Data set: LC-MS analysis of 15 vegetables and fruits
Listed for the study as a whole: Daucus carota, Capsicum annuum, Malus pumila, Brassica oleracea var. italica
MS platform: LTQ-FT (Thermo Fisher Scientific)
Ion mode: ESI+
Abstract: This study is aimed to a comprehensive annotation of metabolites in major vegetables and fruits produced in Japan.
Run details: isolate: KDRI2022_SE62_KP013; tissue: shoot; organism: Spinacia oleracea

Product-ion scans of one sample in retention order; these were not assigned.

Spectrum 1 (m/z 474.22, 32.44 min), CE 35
BIG PEAKS (> 20 %): m/z 327.15,456.10,326.25
MID-SIZE PEAKS (5–20 %): m/z 345.20,262.14,261.03
SMALL PEAKS (≤ 5 %): m/z 245.08

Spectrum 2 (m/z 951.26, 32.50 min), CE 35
BIG PEAKS (> 20 %): m/z 818.88,333.11,511.50,657.06,833.15,875.23,830.43,866.81,918.59,886.77,495.03,796.68,680.02,450.39,831.38,863.02
MID-SIZE PEAKS (5–20 %): m/z 739.50,520.03,835.48,901.30,317.31,509.00,627.18,816.87,652.48,550.29,560.45

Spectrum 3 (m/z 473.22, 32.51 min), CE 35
BIG PEAKS (> 20 %): m/z 326.09,261.05
MID-SIZE PEAKS (5–20 %): m/z 455.20,213.07,308.11,196.05
SMALL PEAKS (≤ 5 %): m/z 148.04,358.27

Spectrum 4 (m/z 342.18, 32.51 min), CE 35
BIG PEAKS (> 20 %): m/z 324.76,162.81
MID-SIZE PEAKS (5–20 %): m/z 116.97,245.13,173.08,332.61,323.89

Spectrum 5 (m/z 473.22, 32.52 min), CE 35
BIG PEAKS (> 20 %): m/z 327.12
MID-SIZE PEAKS (5–20 %): m/z 456.21,345.05,326.11,261.05
SMALL PEAKS (≤ 5 %): m/z 262.12

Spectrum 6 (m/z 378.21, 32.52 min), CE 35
BIG PEAKS (> 20 %): m/z 131.90,273.05,245.10
MID-SIZE PEAKS (5–20 %): m/z 360.20,333.18

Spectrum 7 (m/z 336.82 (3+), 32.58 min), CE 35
BIG PEAKS (> 20 %): m/z 455.40,321.64,469.41,446.33,432.39
MID-SIZE PEAKS (5–20 %): m/z 460.43,315.86,309.89,410.69,288.56,303.89,297.92,437.41
SMALL PEAKS (≤ 5 %): m/z 423.38,396.68

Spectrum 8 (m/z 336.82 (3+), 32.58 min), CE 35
BIG PEAKS (> 20 %): m/z 455.39,321.69,469.44,432.41,446.19
MID-SIZE PEAKS (5–20 %): m/z 446.95,315.60,304.07,310.09,297.91,456.26,396.88,470.43,460.23,410.60,288.51
SMALL PEAKS (≤ 5 %): m/z 423.45

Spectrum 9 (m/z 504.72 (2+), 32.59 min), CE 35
BIG PEAKS (> 20 %): m/z 446.32,432.34,455.44,472.93
MID-SIZE PEAKS (5–20 %): m/z 495.89,481.71,482.36
SMALL PEAKS (≤ 5 %): m/z 418.52,400.37,414.44

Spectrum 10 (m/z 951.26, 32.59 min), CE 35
BIG PEAKS (> 20 %): m/z 936.86,939.44,889.86,789.32,851.01,716.21,874.26,817.86,672.00,789.95,813.68,832.22,821.09,495.30,575.57
MID-SIZE PEAKS (5–20 %): m/z 914.26,722.42,878.50,656.99,488.45,340.23,775.45,886.15,590.27,923.48,291.94,933.52,627.48

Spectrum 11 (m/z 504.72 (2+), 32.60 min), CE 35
BIG PEAKS (> 20 %): m/z 446.35,432.41,455.41,472.92
MID-SIZE PEAKS (5–20 %): m/z 481.91,495.67,496.32,447.22,433.31,414.40
SMALL PEAKS (≤ 5 %): m/z 423.51

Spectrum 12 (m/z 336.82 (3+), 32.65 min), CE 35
BIG PEAKS (> 20 %): m/z 455.40,321.63,469.42,446.31,432.39
MID-SIZE PEAKS (5–20 %): m/z 315.45,288.63,460.41,303.98,410.80,309.92,396.82,298.02
SMALL PEAKS (≤ 5 %): m/z 423.92,437.46

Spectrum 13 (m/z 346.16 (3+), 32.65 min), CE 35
BIG PEAKS (> 20 %): m/z 469.42,330.98,460.20
MID-SIZE PEAKS (5–20 %): m/z 446.34,460.90,297.89,437.39,319.27,307.21
SMALL PEAKS (≤ 5 %): m/z 207.02

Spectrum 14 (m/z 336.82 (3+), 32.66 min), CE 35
BIG PEAKS (> 20 %): m/z 455.42,321.69,469.23,446.36,432.41,469.95
MID-SIZE PEAKS (5–20 %): m/z 460.43,315.70,297.89,304.05,310.03,288.62,396.81,436.97,456.27,410.64
SMALL PEAKS (≤ 5 %): m/z 423.42,447.34

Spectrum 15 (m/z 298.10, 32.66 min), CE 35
BIG PEAKS (> 20 %): m/z 135.91
MID-SIZE PEAKS (5–20 %): m/z 162.89

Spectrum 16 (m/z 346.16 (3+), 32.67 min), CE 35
BIG PEAKS (> 20 %): m/z 469.42,330.96,460.40
MID-SIZE PEAKS (5–20 %): m/z 446.39,470.32,307.36,331.68,319.31
SMALL PEAKS (≤ 5 %): m/z 437.34,207.03,396.91

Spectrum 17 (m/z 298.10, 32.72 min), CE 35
BIG PEAKS (> 20 %): m/z 135.90
MID-SIZE PEAKS (5–20 %): m/z 162.89

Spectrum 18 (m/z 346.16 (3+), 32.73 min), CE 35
BIG PEAKS (> 20 %): m/z 469.42,331.05,460.32
MID-SIZE PEAKS (5–20 %): m/z 446.37,207.07,307.38
SMALL PEAKS (≤ 5 %): m/z 437.41,297.93,319.32,313.28,325.04

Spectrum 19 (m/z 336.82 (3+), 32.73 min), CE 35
BIG PEAKS (> 20 %): m/z 455.37,321.63,469.39,446.36,432.37
MID-SIZE PEAKS (5–20 %): m/z 315.51,460.42,288.65,297.88,303.91,309.83,396.64,437.43
SMALL PEAKS (≤ 5 %): m/z 423.42,410.65,327.71

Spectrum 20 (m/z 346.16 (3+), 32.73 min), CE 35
BIG PEAKS (> 20 %): m/z 469.45,331.02,460.41
MID-SIZE PEAKS (5–20 %): m/z 446.36,470.32,207.03,307.28,437.41,319.31
SMALL PEAKS (≤ 5 %): m/z 297.97,313.33

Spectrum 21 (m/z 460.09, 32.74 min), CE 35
BIG PEAKS (> 20 %): m/z 146.95,338.98

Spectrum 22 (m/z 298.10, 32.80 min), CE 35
BIG PEAKS (> 20 %): m/z 135.90
MID-SIZE PEAKS (5–20 %): m/z 162.96

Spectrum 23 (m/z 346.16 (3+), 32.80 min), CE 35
BIG PEAKS (> 20 %): m/z 469.39,331.01,460.37,446.37
MID-SIZE PEAKS (5–20 %): m/z 297.87,307.29,313.26,207.04

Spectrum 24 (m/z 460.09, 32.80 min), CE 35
BIG PEAKS (> 20 %): m/z 146.92,338.85
MID-SIZE PEAKS (5–20 %): m/z 446.27

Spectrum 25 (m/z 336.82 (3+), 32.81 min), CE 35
BIG PEAKS (> 20 %): m/z 455.40,321.65,446.39,469.23,432.37
MID-SIZE PEAKS (5–20 %): m/z 469.92,297.99,315.65,288.52,456.32,460.38,303.93
SMALL PEAKS (≤ 5 %): m/z 447.33,483.45,433.26

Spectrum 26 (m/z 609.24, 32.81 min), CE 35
BIG PEAKS (> 20 %): m/z 298.09,312.14,594.24,591.17
MID-SIZE PEAKS (5–20 %): m/z 536.82,572.01,213.04,600.33,557.15,590.33,395.75,239.10,542.38,577.85,595.34,601.28,337.33,597.14,587.08,446.10,563.15,599.42,338.29
SMALL PEAKS (≤ 5 %): m/z 457.43,565.19,566.26,456.41,471.26

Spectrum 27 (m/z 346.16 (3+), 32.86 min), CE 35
BIG PEAKS (> 20 %): m/z 469.44,331.00,460.40,446.37
MID-SIZE PEAKS (5–20 %): m/z 297.97,470.35,313.28,307.21
SMALL PEAKS (≤ 5 %): m/z 461.27,437.40

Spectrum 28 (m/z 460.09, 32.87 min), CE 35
BIG PEAKS (> 20 %): m/z 146.89,338.80
MID-SIZE PEAKS (5–20 %): m/z 446.17,401.67

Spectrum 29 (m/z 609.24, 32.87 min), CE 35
BIG PEAKS (> 20 %): m/z 298.11,312.15,591.30,594.31,599.23
MID-SIZE PEAKS (5–20 %): m/z 213.18,531.90,595.31,585.27,580.65,572.39,597.77,578.39,551.04,592.10,348.04,587.16,585.98,548.90,596.10,564.64,562.79,534.32,510.35,581.95,521.29,573.65,537.35,513.75,527.21
SMALL PEAKS (≤ 5 %): m/z 600.52,565.29,343.92,422.29,284.31,546.79

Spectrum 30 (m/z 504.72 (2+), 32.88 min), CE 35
BIG PEAKS (> 20 %): m/z 446.30,432.34,455.20,495.87
MID-SIZE PEAKS (5–20 %): m/z 481.72,455.88,473.36,472.70

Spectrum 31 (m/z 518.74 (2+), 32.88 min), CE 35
BIG PEAKS (> 20 %): m/z 460.36,446.44,469.39
MID-SIZE PEAKS (5–20 %): m/z 486.97,495.88,509.64,432.38,510.35
SMALL PEAKS (≤ 5 %): m/z 437.62

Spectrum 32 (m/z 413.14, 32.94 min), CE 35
BIG PEAKS (> 20 %): m/z 281.01

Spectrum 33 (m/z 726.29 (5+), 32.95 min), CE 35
BIG PEAKS (> 20 %): m/z 862.34,838.05,713.61
MID-SIZE PEAKS (5–20 %): m/z 717.04,867.68,857.80,690.19
SMALL PEAKS (≤ 5 %): m/z 833.36,833.97

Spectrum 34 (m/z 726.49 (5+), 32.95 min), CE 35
BIG PEAKS (> 20 %): m/z 862.50,838.15,713.74,689.98,717.03
MID-SIZE PEAKS (5–20 %): m/z 857.90,861.87,867.36,868.08,833.39,834.04,805.82,680.93
SMALL PEAKS (≤ 5 %): m/z 866.40

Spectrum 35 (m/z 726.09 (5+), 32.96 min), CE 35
BIG PEAKS (> 20 %): m/z 862.27,838.01,713.54
MID-SIZE PEAKS (5–20 %): m/z 690.08,857.86,867.16,716.97,867.82,833.50,680.75
SMALL PEAKS (≤ 5 %): m/z 1116.84

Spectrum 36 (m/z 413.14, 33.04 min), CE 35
BIG PEAKS (> 20 %): m/z 281.03

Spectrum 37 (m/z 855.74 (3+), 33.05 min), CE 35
BIG PEAKS (> 20 %): m/z 756.20,1134.03,779.96,1133.43,1169.22,1181.20,970.18,934.62,1190.23
MID-SIZE PEAKS (5–20 %): m/z 1034.68,1040.83,750.24,1864.52,1172.16,1865.61,497.29,1145.47,1154.65,1076.14,844.11,773.93,555.23
SMALL PEAKS (≤ 5 %): m/z 1134.70,1006.12,1084.94,680.20

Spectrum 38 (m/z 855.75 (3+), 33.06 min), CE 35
BIG PEAKS (> 20 %): m/z 756.34,1134.17,779.96,1133.41,1169.27,1181.18,969.95,935.09
MID-SIZE PEAKS (5–20 %): m/z 1190.26,970.67,934.36,1034.74,1040.73,1191.09,1182.16,1170.14,1154.75,497.33,1864.62,1146.21,1085.08,755.71,1076.03,750.49
SMALL PEAKS (≤ 5 %): m/z 843.83,680.22,1865.73,1005.78

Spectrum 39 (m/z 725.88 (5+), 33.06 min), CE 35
BIG PEAKS (> 20 %): m/z 838.11,862.19,862.88,713.63,690.21,717.07,867.56,857.89
MID-SIZE PEAKS (5–20 %): m/z 833.50,1116.87,834.15,710.07
SMALL PEAKS (≤ 5 %): m/z 850.87,680.77,855.17

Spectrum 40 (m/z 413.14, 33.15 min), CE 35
BIG PEAKS (> 20 %): m/z 281.05
